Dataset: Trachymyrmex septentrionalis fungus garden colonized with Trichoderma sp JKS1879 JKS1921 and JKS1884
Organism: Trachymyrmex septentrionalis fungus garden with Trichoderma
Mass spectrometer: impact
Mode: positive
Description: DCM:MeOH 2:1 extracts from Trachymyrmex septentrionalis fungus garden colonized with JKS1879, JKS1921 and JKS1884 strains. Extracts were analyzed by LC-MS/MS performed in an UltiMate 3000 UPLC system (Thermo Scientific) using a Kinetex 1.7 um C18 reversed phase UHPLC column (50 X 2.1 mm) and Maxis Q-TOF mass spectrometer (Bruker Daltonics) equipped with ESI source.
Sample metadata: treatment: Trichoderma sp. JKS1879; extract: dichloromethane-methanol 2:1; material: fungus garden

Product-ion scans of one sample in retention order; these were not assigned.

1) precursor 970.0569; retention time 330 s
851.5015:19 805.4360:16 804.4387:50 803.4344:100 769.4963:17 768.4996:29 739.4166:24 738.4134:50 654.3636:14 653.3601:36 441.2517:16 440.2509:49 355.1965:32 318.3021:17

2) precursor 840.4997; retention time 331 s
840.5051:16 753.4378:18 668.3791:39 583.3231:41 512.2831:32 427.2335:22 424.2502:19 342.1797:21 339.2029:27 319.3042:32 318.2981:100 300.2892:16 268.1691:33 245.1302:34

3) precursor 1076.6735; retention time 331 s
1076.6740:100 938.5754:1 767.4716:1 683.4211:1 682.4075:1 667.4385:1 583.3400:1 567.3542:1 470.2970:1 469.3031:1 319.3031:1 318.2987:1 257.1276:1 239.1098:1

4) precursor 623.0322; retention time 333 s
623.0312:94 558.0171:32 541.0085:12 540.0056:100 477.9886:37 475.9923:18 455.9869:18 415.9724:14 413.9761:14 393.9685:21 351.9590:10 331.9519:9 303.1699:15 120.0842:17

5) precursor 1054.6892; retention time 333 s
937.5822:16 824.4885:25 768.4735:15 767.4684:40 682.4130:47 584.3467:15 583.3434:42 540.3083:14 526.3234:17 470.3039:17 469.2987:100 385.2555:14 384.2490:74 299.1705:14

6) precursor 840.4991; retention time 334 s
840.4973:30 753.4269:35 669.3794:28 668.3782:74 584.3260:39 583.3238:100 513.2896:20 512.2855:76 427.2331:80 424.2546:46 342.1810:23 339.2024:47 268.1657:76 245.1288:38

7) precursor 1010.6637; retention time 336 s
893.5470:16 794.4750:21 738.4589:20 737.4558:52 653.4066:19 652.4033:54 554.3370:19 553.3336:56 496.3123:19 453.3069:30 440.2949:24 439.2907:100 368.2533:23 354.2386:57

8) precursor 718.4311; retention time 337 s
653.3629:21 484.3122:8 441.2522:14 440.2499:53 399.2581:9 356.2009:13 355.1963:62 301.1942:17 300.1912:100 270.1451:38 203.1422:7 199.1073:11 197.1301:31 169.1364:17

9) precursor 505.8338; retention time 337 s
368.2521:93 356.1903:41 354.2381:95 326.2443:78 299.1660:66 271.1395:58 269.1857:100 255.1707:81 214.1197:67 212.1667:90 198.1497:84 184.1730:50 129.1053:63 118.1282:80

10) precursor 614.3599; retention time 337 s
584.3229:21 583.3205:61 513.2909:15 512.2859:43 427.2341:33 424.2522:23 388.2224:22 339.2014:34 304.1721:15 303.1689:86 268.1659:64 245.1274:25 183.1125:18 120.0848:100

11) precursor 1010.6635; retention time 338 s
794.4807:30 738.4589:30 737.4573:80 653.4046:28 652.4006:75 567.3513:26 554.3364:29 553.3333:91 453.3062:63 440.2962:28 439.2919:100 368.2534:78 354.2375:42 269.1855:26

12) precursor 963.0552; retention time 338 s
850.5398:33 768.5016:29 756.4843:26 755.4813:62 754.4844:100 738.4173:44 737.4659:34 666.4190:50 653.3616:58 567.3447:38 453.3085:49 440.2498:77 368.2496:27 355.1965:38

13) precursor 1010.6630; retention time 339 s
893.5485:28 781.4658:20 780.4619:46 724.4432:29 723.4405:80 639.3897:27 638.3869:83 567.3483:39 539.3173:28 454.3082:26 453.3056:100 425.2741:33 368.2529:60 269.1857:21

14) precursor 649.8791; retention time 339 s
584.3243:24 583.3236:75 513.2878:17 512.2853:49 509.3070:18 427.2332:40 424.2531:26 374.2063:55 339.2022:23 290.1576:21 289.1545:100 268.1659:37 245.1294:17 120.0851:83

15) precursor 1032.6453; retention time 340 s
1032.6453:100 1030.6653:1 1016.6433:1 1015.6514:2 808.4986:1 751.4752:1 724.4528:1 666.4214:1 567.3507:1 524.8057:1 454.3103:1 453.3048:3 368.2573:1 183.1496:1

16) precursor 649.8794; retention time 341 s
584.3247:22 583.3221:75 513.2931:16 512.2853:54 427.2341:39 424.2542:24 374.2061:48 346.2132:19 339.2014:27 290.1578:19 289.1542:100 268.1654:45 245.1300:22 120.0847:96

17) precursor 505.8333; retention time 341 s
356.1920:21 342.1804:12 340.2615:14 340.2213:20 328.1597:20 299.1679:16 271.1395:31 270.2166:14 270.1865:14 269.1846:100 254.1525:14 243.1084:20 212.1649:72 184.1730:21

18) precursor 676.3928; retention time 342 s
669.3813:16 668.3774:39 584.3258:13 583.3237:35 512.2870:25 428.2358:17 427.2334:58 343.1843:22 342.1804:90 339.2012:11 268.1662:16 187.0880:24 160.0971:11 159.0941:100

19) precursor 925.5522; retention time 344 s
925.5525:40 838.4875:36 754.4391:31 753.4311:87 669.3759:30 668.3759:100 584.3237:25 583.3229:73 512.2855:58 509.3087:27 427.2349:30 424.2560:31 339.2015:30 268.1684:38

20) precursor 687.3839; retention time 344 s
668.3712:5 583.3243:5 428.2364:24 427.2336:61 400.2433:6 399.2410:13 343.1847:20 342.1808:100 310.1759:6 272.1389:9 244.1465:12 187.0894:26 160.0950:14 159.0938:89

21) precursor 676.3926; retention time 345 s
669.3755:11 668.3735:24 584.3325:12 583.3218:23 513.2870:10 512.2838:21 427.2315:43 343.1855:19 342.1794:86 339.2038:14 268.1655:21 245.1264:9 187.0871:21 159.0937:100

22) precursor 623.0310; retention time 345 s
623.0323:100 558.0173:35 541.0110:13 540.0058:100 477.9890:39 475.9937:21 457.9840:8 455.9874:20 415.9726:15 413.9783:12 393.9701:21 351.9592:8 331.9544:10 289.9439:6

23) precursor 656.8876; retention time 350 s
584.3274:23 583.3232:61 513.2891:13 512.2859:43 509.3077:13 427.2322:33 424.2542:21 388.2220:51 339.2026:19 304.1741:18 303.1699:100 268.1655:27 245.1294:14 120.0848:71

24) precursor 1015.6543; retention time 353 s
1015.6572:100 931.5934:1 738.4018:1 520.3426:1 518.3306:1 466.3031:1 454.2988:1 383.2737:1 368.2666:1 355.1997:1 340.2551:1 257.1244:1 184.0757:1 136.0800:1

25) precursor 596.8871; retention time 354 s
512.2803:17 453.3055:32 427.2291:13 413.2149:13 369.2576:15 368.2529:64 340.2594:29 299.1710:32 270.1868:15 269.1859:100 229.1912:21 214.1201:16 212.1656:50 184.1712:16

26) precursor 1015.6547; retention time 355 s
1015.6556:100 738.4112:1 518.3184:1 453.3023:1 368.2498:1 212.1160:1 184.0765:1 166.0864:1

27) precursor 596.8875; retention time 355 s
512.2823:24 453.3075:30 413.2126:14 369.2571:17 368.2537:73 340.2596:29 299.1707:26 271.1785:14 270.1877:14 269.1862:100 229.1918:24 214.1195:17 212.1647:57 184.1716:14

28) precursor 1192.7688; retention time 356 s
1077.6688:12 965.5872:20 964.5834:37 866.5195:11 865.5145:17 752.4734:42 751.4707:100 667.4203:20 666.4182:50 567.3494:31 510.3274:12 454.3079:15 453.3065:60 368.2527:21

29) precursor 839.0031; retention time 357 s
739.4190:13 738.4156:28 653.3646:33 542.3368:31 541.3339:100 484.3105:13 441.2536:15 440.2492:79 399.2587:15 395.2665:27 356.1981:13 355.1971:65 282.1808:38 270.1432:25

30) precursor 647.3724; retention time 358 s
441.2531:15 440.2498:54 395.2662:25 384.2260:12 357.2132:18 356.1978:23 355.1966:100 282.1805:89 271.1502:13 270.1447:99 242.1496:14 199.1084:39 197.1309:36 169.1380:13

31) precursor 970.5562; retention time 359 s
771.4853:14 770.4836:48 769.4843:100 739.4196:17 738.4167:47 654.3646:13 653.3654:33 652.3683:16 518.3207:23 441.2532:15 440.2500:60 375.2212:16 355.1977:40 282.1785:13

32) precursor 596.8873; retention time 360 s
512.2828:19 453.3050:34 427.2286:13 413.2115:15 369.2565:17 368.2529:82 340.2580:39 299.1711:26 270.1892:15 269.1858:100 229.1920:20 214.1213:14 212.1651:49 184.1708:15

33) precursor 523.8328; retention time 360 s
469.2757:24 384.2219:25 382.2680:65 367.2326:24 356.1920:45 354.2745:38 328.1997:25 299.1712:50 283.2007:80 271.1400:33 255.1696:26 226.1810:100 198.1858:57 118.1265:31

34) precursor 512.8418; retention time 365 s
455.2607:16 453.3048:19 427.2661:19 368.2527:45 356.1910:23 353.2177:16 340.2577:28 299.1713:39 271.1785:21 271.1410:19 269.1857:100 212.1646:84 184.1718:30 118.1276:17

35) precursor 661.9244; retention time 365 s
597.3356:15 553.3348:18 512.2822:16 469.2741:23 441.2818:14 440.2931:14 439.2909:64 384.2241:14 356.1928:19 355.2404:20 354.2384:100 326.2422:45 299.1713:31 255.1705:24

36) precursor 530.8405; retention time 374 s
453.3033:9 369.2570:11 368.2527:40 340.2583:27 310.2102:7 270.1895:14 269.1860:100 231.2078:9 213.1700:15 212.1652:95 185.1741:7 184.1709:38 129.1054:10 118.1271:37

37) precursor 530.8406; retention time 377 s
453.3077:10 369.2560:8 368.2524:43 340.2576:28 310.2112:6 299.1722:8 270.1884:19 269.1857:100 231.2060:10 213.1691:13 212.1654:89 184.1712:40 129.1059:11 118.1269:39

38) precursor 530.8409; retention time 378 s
453.3034:11 369.2564:7 368.2544:36 340.2597:24 310.2110:7 299.1715:5 270.1889:15 269.1867:100 231.2068:12 213.1685:10 212.1656:88 184.1718:36 129.1051:8 118.1267:34

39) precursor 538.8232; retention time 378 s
538.8242:100 530.8195:6 530.3179:18 529.8177:30 521.3169:5 520.8137:5 466.2680:4 412.2794:9 381.2158:4 338.6874:4 313.2124:4 289.1564:3 212.1663:13 184.1713:4

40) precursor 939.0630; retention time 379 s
837.4841:9 769.4858:23 768.4995:9 757.4713:10 756.4702:41 755.4673:100 754.4832:9 739.4179:14 738.4156:29 654.3651:9 653.3613:27 440.2496:37 355.1972:20 282.1804:10

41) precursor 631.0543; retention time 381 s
441.2508:12 440.2497:37 384.2234:22 381.2493:14 356.2012:20 355.1969:94 299.1716:33 282.1809:57 271.1482:15 270.1446:100 214.1205:12 199.1088:61 197.1295:23 169.1358:15

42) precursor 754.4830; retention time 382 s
754.4818:33 524.3416:32 454.3071:19 453.3060:88 381.2469:24 369.2555:13 368.2527:64 340.2577:21 283.1919:21 282.1813:100 269.1859:40 212.1654:20 197.1301:47 169.1342:17

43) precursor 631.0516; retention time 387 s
395.2632:17 370.2076:23 356.1987:14 355.1959:64 299.1711:11 285.1550:18 282.1806:68 271.1478:14 270.1447:100 242.1506:14 200.1086:12 199.1090:64 197.1301:22 169.1356:12

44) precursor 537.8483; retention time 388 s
382.2691:32 368.2527:14 354.2754:16 299.1717:9 284.2031:23 283.2013:99 269.1846:42 227.1845:16 226.1812:100 212.1651:32 199.1900:12 198.1868:79 129.1071:10 118.1256:19

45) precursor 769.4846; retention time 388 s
769.4927:25 538.3583:11 523.3231:19 481.3355:13 396.2827:26 395.2643:31 367.2689:8 357.2132:9 297.2168:31 283.1835:16 282.1811:100 226.1799:13 197.1293:31 169.1361:18

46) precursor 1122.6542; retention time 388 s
838.4847:21 837.4812:50 739.4161:22 738.4146:45 725.4037:29 724.3992:90 653.3616:49 640.3511:21 639.3441:60 441.2509:24 440.2488:100 426.2353:36 355.1970:71 270.1441:21

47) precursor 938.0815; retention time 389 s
837.4854:15 770.4896:23 769.4910:60 768.4983:70 756.4698:43 755.4676:100 738.4145:25 725.4022:13 724.3995:34 653.3610:16 639.3467:18 440.2481:46 355.1978:26 282.1814:14

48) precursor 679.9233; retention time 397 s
608.3735:15 454.3074:17 453.3078:58 369.2561:24 368.2536:100 341.2601:11 340.2589:42 270.1898:25 269.1854:99 242.1502:11 212.1646:52 184.1720:9 129.1048:13 118.1278:21

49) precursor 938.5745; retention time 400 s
851.5010:9 771.4858:12 770.4852:44 769.4821:100 755.4652:8 739.4169:11 738.4146:30 724.3973:9 653.3633:22 523.3215:7 440.2491:26 395.2640:11 355.1964:17 282.1805:12

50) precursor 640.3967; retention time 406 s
440.2491:33 395.2627:15 384.2229:18 357.2092:12 356.1999:17 355.1973:90 299.1712:25 296.1948:23 282.1810:55 271.1493:14 270.1451:100 242.1502:16 199.1094:53 197.1297:20

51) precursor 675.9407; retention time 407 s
597.3329:19 512.2850:19 469.2754:22 467.3221:59 384.2228:19 383.2722:19 382.2693:100 368.2535:27 354.2735:31 299.1707:33 284.2046:20 283.2013:90 226.1814:64 198.1872:28

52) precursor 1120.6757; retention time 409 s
1120.6799:12 923.5413:10 922.5385:24 852.4991:10 851.5002:23 740.4200:10 739.4172:40 738.4152:100 654.3636:23 653.3610:72 568.3069:16 441.2513:23 440.2495:100 355.1953:49

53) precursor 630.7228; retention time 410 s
483.2907:12 440.2491:35 395.2636:20 384.2229:18 356.1993:20 355.1970:100 299.1719:31 283.1852:12 282.1808:83 270.1449:92 242.1501:19 199.1091:66 197.1294:31 169.1358:15

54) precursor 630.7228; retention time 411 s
440.2484:34 395.2645:20 357.2096:11 355.1960:75 299.1712:24 283.1830:15 282.1809:73 271.1489:10 270.1449:100 242.1494:12 214.1189:13 199.1089:55 197.1289:29 169.1336:14

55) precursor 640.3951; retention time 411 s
454.2657:29 395.2640:32 384.2233:29 369.2123:93 355.1970:54 299.1715:52 296.1953:20 284.1601:86 283.1835:20 282.1817:100 270.1447:54 199.1085:80 197.1295:42 169.1356:20

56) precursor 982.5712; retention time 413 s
982.5727:100 805.4852:23 792.4697:31 791.4694:85 770.4888:17 769.4897:55 752.4283:18 739.4176:24 738.4154:31 653.3673:25 454.2631:21 440.2496:40 355.1973:28 270.1432:21

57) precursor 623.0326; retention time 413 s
623.0322:99 558.0161:30 541.0057:14 540.0059:100 477.9890:34 475.9933:21 457.9815:7 455.9881:20 415.9718:15 413.9773:16 393.9697:21 351.9614:8 331.9543:10 289.9452:5

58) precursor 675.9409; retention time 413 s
597.3359:14 512.2820:14 469.2768:22 468.3250:16 467.3217:60 384.2222:12 383.2719:22 382.2687:90 356.1920:15 354.2738:18 299.1709:21 284.2043:16 283.2012:100 212.1655:41

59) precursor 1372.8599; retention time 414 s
1372.8617:100 1235.7640:1 1234.7745:1 1066.6539:1 1065.6731:1 1064.6598:1 1063.6516:1 808.5799:1 767.4894:1 766.4863:1 765.4914:2 681.4396:1 467.3191:1 284.3275:1

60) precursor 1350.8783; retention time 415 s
1234.7732:23 1233.7692:24 1064.6616:26 1063.6580:51 978.6021:26 879.5334:14 822.5076:13 766.4923:35 765.4877:100 681.4407:15 680.4369:34 586.3905:13 581.3700:21 467.3198:35

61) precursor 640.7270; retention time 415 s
440.2496:35 395.2627:19 384.2237:13 356.1991:17 355.1970:89 299.1712:21 283.1852:11 282.1819:68 271.1484:13 270.1449:100 242.1512:16 199.1086:53 197.1294:25 169.1357:14

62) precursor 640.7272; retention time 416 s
440.2471:32 395.2669:17 384.2233:12 356.1986:13 355.1949:73 299.1731:20 283.1850:13 282.1804:75 271.1460:10 270.1443:100 242.1505:17 199.1093:48 197.1299:31 128.0774:11

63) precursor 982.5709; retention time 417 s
982.5718:100 805.4849:24 792.4706:26 791.4729:59 783.5005:13 770.4924:15 769.4868:31 752.4338:18 738.4084:18 654.3600:15 653.3632:23 440.2468:41 355.1956:41 282.1831:13

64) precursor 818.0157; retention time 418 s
767.4401:26 752.4778:24 751.4726:31 666.4149:29 597.3372:22 586.3912:29 567.3477:32 469.2754:34 454.3100:34 453.3069:100 368.2532:88 340.2587:27 299.1712:26 269.1852:36

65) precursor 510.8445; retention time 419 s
508.5770:27 368.2485:18 355.2691:20 340.2610:19 299.1739:10 271.1794:15 270.2166:43 270.1902:13 269.1855:100 257.1257:17 214.1209:15 212.1643:60 184.1700:18 129.1043:13

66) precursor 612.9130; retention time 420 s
568.3813:42 469.2763:18 453.3070:34 441.2814:15 369.2562:19 368.2534:81 356.1911:24 340.2591:39 299.1712:25 270.2166:25 270.1913:16 269.1866:100 212.1652:56 184.1707:21

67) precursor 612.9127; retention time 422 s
568.3798:37 469.2757:16 453.3054:33 369.2578:14 368.2534:97 356.1941:25 340.2577:44 299.1728:33 271.1783:13 270.2151:21 270.1902:13 269.1847:100 212.1653:83 184.1699:15

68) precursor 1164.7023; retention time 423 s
1164.7047:11 966.5648:12 880.5325:14 879.5316:30 767.4498:40 766.4459:100 682.3979:29 681.3942:73 596.3394:16 469.2845:12 468.2813:54 356.2026:15 355.1978:60 270.1461:11

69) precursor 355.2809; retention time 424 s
355.2809:100 339.3818:4 338.3793:17 297.3338:8 296.3313:23 263.2287:1 263.1361:1 208.2118:2 206.1929:2 190.1709:1 159.0645:1 149.0990:2 117.0787:1 95.0907:1

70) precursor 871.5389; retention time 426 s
871.5410:100 768.4903:3 767.4906:6 686.4175:4 685.4140:10 582.3663:5 581.3643:18 500.2929:4 499.2854:22 396.2435:4 395.2393:19 314.1633:2 313.1617:7 209.1178:2

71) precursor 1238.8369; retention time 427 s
936.5937:31 935.5927:52 823.5138:24 822.5128:46 766.4918:56 765.4863:94 681.4388:26 680.4327:71 582.3649:19 581.3663:55 524.3456:24 468.3260:26 467.3208:100 382.2700:34

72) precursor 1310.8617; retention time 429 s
923.5828:11 922.5810:34 921.5793:60 809.4951:19 808.4949:37 752.4748:45 751.4731:100 667.4203:24 666.4209:55 567.3490:34 510.3278:14 454.3104:16 453.3053:64 368.2534:19

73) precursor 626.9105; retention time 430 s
624.0356:29 554.3685:25 455.2611:26 453.3066:36 369.2566:21 368.2543:85 356.1927:21 340.2585:35 299.1715:27 270.1894:16 269.1860:100 256.2036:18 212.1645:57 184.1714:22

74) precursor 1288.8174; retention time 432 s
1288.8176:100 1286.7915:21 1165.7115:7 1164.6974:10 879.5257:6 827.5099:8 791.4662:9 771.4955:6 770.4834:12 769.4852:35 766.4419:7 681.3991:5 468.2825:5 355.1921:5

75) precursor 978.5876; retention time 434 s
966.5713:6 879.5352:10 793.4705:11 792.4675:43 791.4644:100 769.4838:14 767.4493:14 766.4493:28 682.4024:6 681.3936:18 637.4275:6 468.2805:14 467.3193:7 355.1961:18

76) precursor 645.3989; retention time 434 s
642.4055:29 412.2563:25 395.2628:21 382.2670:24 355.1976:68 283.1950:35 282.1808:89 271.1454:37 270.1433:100 247.1317:28 242.1500:26 199.1100:100 197.1290:27 169.1357:21

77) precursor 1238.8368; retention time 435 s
936.5964:33 935.5938:54 823.5128:19 822.5084:43 766.4898:49 765.4861:100 681.4362:24 680.4329:62 582.3677:15 581.3647:44 524.3425:15 468.3241:24 467.3208:94 382.2683:29

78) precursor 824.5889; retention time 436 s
789.5747:20 788.5719:30 773.5779:40 772.5717:81 756.5784:34 718.4886:43 566.3688:20 513.3594:32 512.3575:100 496.3618:49 494.3467:36 455.2611:20 236.1501:83 144.1055:19

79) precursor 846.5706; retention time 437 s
846.5715:24 759.4893:15 758.4818:27 672.4092:11 671.4092:23 670.3900:11 663.3685:9 645.4636:8 606.3588:9 519.2902:22 489.2820:12 366.2271:9 282.1312:15 184.0747:100

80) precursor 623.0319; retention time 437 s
623.0322:84 558.0179:29 541.0073:13 540.0051:100 477.9897:31 475.9913:20 457.9797:6 455.9861:18 415.9712:13 413.9752:13 393.9690:21 353.9515:7 351.9582:7 331.9523:10

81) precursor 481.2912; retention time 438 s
481.2903:100 479.3091:2 356.2282:11 355.2239:57

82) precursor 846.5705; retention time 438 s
846.5731:17 759.4870:22 758.4786:33 671.4129:21 663.3687:14 645.4564:13 631.3676:14 630.3644:17 589.3594:13 520.2933:13 519.2919:43 291.1141:13 282.1346:13 184.0749:100

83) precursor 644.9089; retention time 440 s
590.3636:13 522.8360:10 522.3371:31 521.8356:48 454.3089:13 453.3062:37 369.2546:20 368.2530:89 340.2591:37 270.1883:14 269.1858:100 212.1656:54 184.1706:20 129.1063:10

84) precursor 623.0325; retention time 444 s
623.0321:98 558.0170:32 541.0062:13 540.0054:100 477.9899:32 475.9936:21 457.9821:5 455.9865:20 415.9710:14 413.9749:12 393.9701:18 351.9592:7 331.9536:10 269.9378:5

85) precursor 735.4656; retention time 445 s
607.3495:35 575.3541:16 573.3389:23 487.2668:15 461.2494:25 452.3202:15 451.3193:20 448.2404:20 447.2350:68 445.2516:19 335.1452:13 263.1257:18 207.1003:13 184.0752:100

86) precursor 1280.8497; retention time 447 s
936.5983:29 935.5978:45 823.5132:20 822.5094:31 766.4924:40 765.4865:100 681.4382:27 680.4324:67 582.3713:13 581.3649:38 524.3444:13 468.3274:18 467.3221:76 382.2719:27

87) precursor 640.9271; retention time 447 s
568.3819:36 469.2764:21 467.3246:35 382.2663:59 356.1947:23 354.2735:33 346.2589:21 299.1695:33 284.2047:21 283.2003:100 271.1808:21 270.2148:32 226.1806:74 198.1853:46

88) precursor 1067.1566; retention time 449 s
998.6445:32 997.6386:73 996.6369:100 852.5038:14 851.5057:27 739.4147:29 738.4138:85 654.3663:15 653.3655:40 441.2541:14 440.2492:59 388.2257:29 355.1949:30 303.1671:14

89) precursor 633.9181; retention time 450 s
568.3771:21 469.2751:15 453.3058:36 384.2227:15 369.2521:15 368.2530:86 356.1928:14 340.2590:42 299.1707:22 270.2166:25 270.1898:19 269.1864:100 212.1659:60 184.1712:17

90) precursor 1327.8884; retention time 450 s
1282.8859:14 1281.8824:20 988.6642:13 987.6529:46 986.6528:100 985.6450:49 944.6033:18 943.5981:29 930.5913:15 874.5657:13 873.5631:47 872.5603:92 759.4764:25 660.4051:20

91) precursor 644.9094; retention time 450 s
590.3697:10 522.3366:10 521.8385:11 454.3076:12 453.3129:26 369.2563:20 368.2531:82 340.2583:37 270.1919:9 269.1846:95 250.1141:13 242.1478:11 212.1650:100 129.1060:10
